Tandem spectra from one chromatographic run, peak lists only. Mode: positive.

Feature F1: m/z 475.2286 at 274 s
mz,intensity
147.0201,74
147.1161,23
148.0231,36
149.0260,25
165.0299,28
210.9901,24
231.0085,23
306.0369,31
307.0359,24
335.1851,21
361.0979,37
362.0946,51
363.1019,64
417.1603,76
418.1620,295
419.1644,999
475.2272,603

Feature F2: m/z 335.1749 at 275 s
mz,intensity
57.0730,124
128.9519,40
131.0840,60
149.0204,143
153.0964,58
157.1022,59
159.0827,133
193.0408,65
197.1313,49
197.1374,66
213.1281,68
213.1544,51
213.1673,94
215.1411,120
215.1553,129
223.0511,192
229.1479,106
234.1637,54
241.1643,73
243.1747,382
251.1463,130
252.1617,56
271.2092,999
274.9658,78
277.1389,244
279.1168,357
281.1460,147
283.1489,138

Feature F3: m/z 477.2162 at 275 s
mz,intensity
147.1169,23
159.0809,29
193.0412,29
213.1645,42
215.1431,115
223.0522,173
243.1761,43
271.2072,190
279.1154,295
305.0351,161
335.1779,540
361.0983,390
417.1610,999
477.2153,57

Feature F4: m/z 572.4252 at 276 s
mz,intensity
100.1136,113
223.0537,13
279.1118,41
287.0063,11
305.1321,19
335.1763,66
361.0852,12
361.1080,10
361.1866,54
417.1606,307
417.2549,104
473.2375,51
473.3226,166
512.3833,24
570.6439,10
572.4219,999

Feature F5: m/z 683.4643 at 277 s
mz,intensity
335.1770,21
336.1825,24
454.1207,27
455.1317,23
500.4417,24
509.1785,32
510.1873,97
511.1895,167
566.2521,49
567.2523,150
621.3049,28
622.3116,154
623.3148,999
624.4377,34

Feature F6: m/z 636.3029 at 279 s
mz,intensity
219.1745,57
241.1887,52
279.1241,55
509.1789,343
533.3470,77
565.2233,131
565.2580,151
619.3029,83
621.3074,999
621.3354,193
636.3038,195

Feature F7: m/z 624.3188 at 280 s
mz,intensity
216.1481,9
223.0519,25
224.0556,23
225.0570,18
271.2091,9
272.2083,18
273.2107,12
274.2209,9
279.1118,14
280.1179,21
281.1207,18
282.1288,10
335.1804,13
336.1805,16
337.1847,26
338.1859,9
399.0703,11
435.1579,17
436.1629,8
454.1247,20
455.1306,51
456.1321,45
510.1898,30
511.1905,131
512.1943,196
567.2556,53
568.2586,163
624.3203,999

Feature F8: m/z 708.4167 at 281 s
mz,intensity
88.0764,109
88.1135,999
509.1841,59
565.2468,49
621.3103,484
706.1518,59

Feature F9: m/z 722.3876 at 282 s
mz,intensity
100.1133,129
101.1152,58
102.1289,253
433.1527,24
509.1853,76
565.2479,51
621.3104,999
622.3149,28
623.3141,70

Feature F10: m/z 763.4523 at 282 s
mz,intensity
142.1335,26
143.1180,294
143.1543,999
621.3048,60
643.2903,60
703.3013,334
763.4409,660

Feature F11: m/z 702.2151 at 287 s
mz,intensity
184.0743,157
207.0320,54
221.0882,17
223.0612,140
266.9982,96
281.0520,152
297.0823,77
315.0952,15
326.9565,15
341.0189,264
355.0710,543
371.1023,550
415.0334,45
429.0914,294
445.1201,357
463.1169,12
503.0960,37
519.1328,13
519.1618,13
616.1942,14
639.9772,14
642.3074,14
643.3005,138
644.2934,127
667.1867,83
685.2365,42
702.2114,999

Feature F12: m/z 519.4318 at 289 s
mz,intensity
55.0563,24
59.0609,20
83.0870,74
100.1130,999
101.1152,312
420.3247,64
436.2759,20
459.2906,83
477.2871,21
517.7836,24

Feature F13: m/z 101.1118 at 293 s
mz,intensity
53.0427,14
54.0459,19
55.0575,173
56.0607,283
59.0634,213
60.0478,19
60.0850,8
83.0865,25
84.0899,358
101.1123,999

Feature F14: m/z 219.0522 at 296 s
mz,intensity
54.9870,82
71.9529,26
98.9757,999
105.0720,27
158.9898,47
158.9957,161
159.0322,183

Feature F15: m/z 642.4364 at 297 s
mz,intensity
105.0715,137
119.0875,20
385.2996,72
505.3347,33
505.3604,61
569.2620,29
582.2665,24
625.3306,57
625.4091,999
625.4586,52
642.4383,507

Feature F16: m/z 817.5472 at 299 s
mz,intensity
163.1108,51
179.1065,116
219.1748,280
308.1256,19
346.1774,15
364.1860,59
470.2287,137
526.2915,106
576.2692,33
582.3546,71
632.3334,150
688.3973,451
713.4833,12
744.4574,231
755.4993,11
800.5220,210
817.5469,999

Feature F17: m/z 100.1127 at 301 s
mz,intensity
53.0427,48
55.0581,999
83.0879,711
100.1143,610

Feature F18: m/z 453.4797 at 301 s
mz,intensity
59.0625,236
83.0843,84
88.1133,482
100.1117,575
239.1575,285
240.1554,285
354.3621,462
354.3754,520
354.3914,116
366.3667,999
436.4257,513
453.4782,635

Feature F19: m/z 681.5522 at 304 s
mz,intensity
468.4772,28
474.4558,8
492.4789,12
498.4875,140
509.1822,9
565.2474,20
621.3107,114
622.4780,270
639.3106,12
681.5518,999

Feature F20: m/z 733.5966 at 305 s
mz,intensity
184.0737,289
675.5439,999
733.5975,156

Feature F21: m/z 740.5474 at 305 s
mz,intensity
88.1144,52
119.0880,27
135.0723,25
145.1029,37
184.0730,85
359.2580,221
364.2645,113
438.2946,25
482.2705,26
497.4786,32
514.4657,74
515.4557,48
519.3608,38
581.5016,49
617.4229,37
618.4033,29
638.4501,137
639.4461,56
653.4492,28
680.5458,102
681.4642,31
682.5432,47
697.5223,301
697.5598,31
698.5250,439
699.5369,68
709.5217,25
722.5153,999

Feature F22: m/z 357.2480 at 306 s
mz,intensity
59.0629,26
59.0770,13
100.1146,34
104.1057,9
118.9253,65
135.1152,40
162.9481,296
213.1258,12
222.0214,64
222.0369,25
236.2432,112
256.1140,27
296.9800,29
348.2431,261
357.2505,999

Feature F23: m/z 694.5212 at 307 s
mz,intensity
74.0988,16
236.2370,9
280.2665,9
407.2581,13
448.7819,19
474.4739,60
492.4791,81
579.5363,321
610.3868,7
636.4957,8
654.4172,29
664.9749,93
677.5146,10
694.5175,999

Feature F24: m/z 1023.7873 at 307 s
mz,intensity
104.1086,22
184.0730,135
518.4851,68
519.4987,256
537.5034,25
638.4498,166
675.5412,741
675.5897,28
697.5211,999
698.5195,311
699.5504,47
842.5964,42
843.5999,125
961.5482,93
961.5754,33
1005.6478,199
1005.6741,63
1005.7039,38

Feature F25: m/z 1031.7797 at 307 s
mz,intensity
104.1090,9
492.4758,5
638.4550,27
639.4505,25
694.5001,21
694.5279,58
697.5285,72
697.5617,13
698.5246,68
780.5305,7
786.0548,20
1011.3344,15
1031.7864,999

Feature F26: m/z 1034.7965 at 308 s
mz,intensity
514.4615,69
638.4513,167
697.5258,999
698.5339,70
1034.7955,695

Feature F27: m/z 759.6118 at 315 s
mz,intensity
184.0733,257
701.5592,999
759.6085,186

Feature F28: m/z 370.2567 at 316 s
mz,intensity
67.0532,7
69.0781,7
86.0967,12
86.1034,8
100.1128,26
118.9181,55
135.9238,8
136.9367,52
162.9476,279
184.0705,12
222.0184,124
262.2546,189
308.2552,8
353.3356,58
361.2506,298
361.2779,17
370.2577,999

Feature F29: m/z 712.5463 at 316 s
mz,intensity
146.9843,22
184.0729,435
500.4852,26
518.5021,32
540.4774,260
653.4761,24
664.4719,399
683.0158,27
701.5616,949
702.5743,32
712.5407,999

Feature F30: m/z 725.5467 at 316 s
mz,intensity
184.0719,11
540.4817,19
541.4815,38
542.4821,124
626.4193,5
664.4827,6
665.4724,39
666.4755,222
725.5491,999

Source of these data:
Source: Homo sapiens
Run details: material: plasma; clinical group: scleroderma, low risk of PAH; treatment: peak exercise; method: reversed-phase LC-MS, positive mode, QTOF
Study: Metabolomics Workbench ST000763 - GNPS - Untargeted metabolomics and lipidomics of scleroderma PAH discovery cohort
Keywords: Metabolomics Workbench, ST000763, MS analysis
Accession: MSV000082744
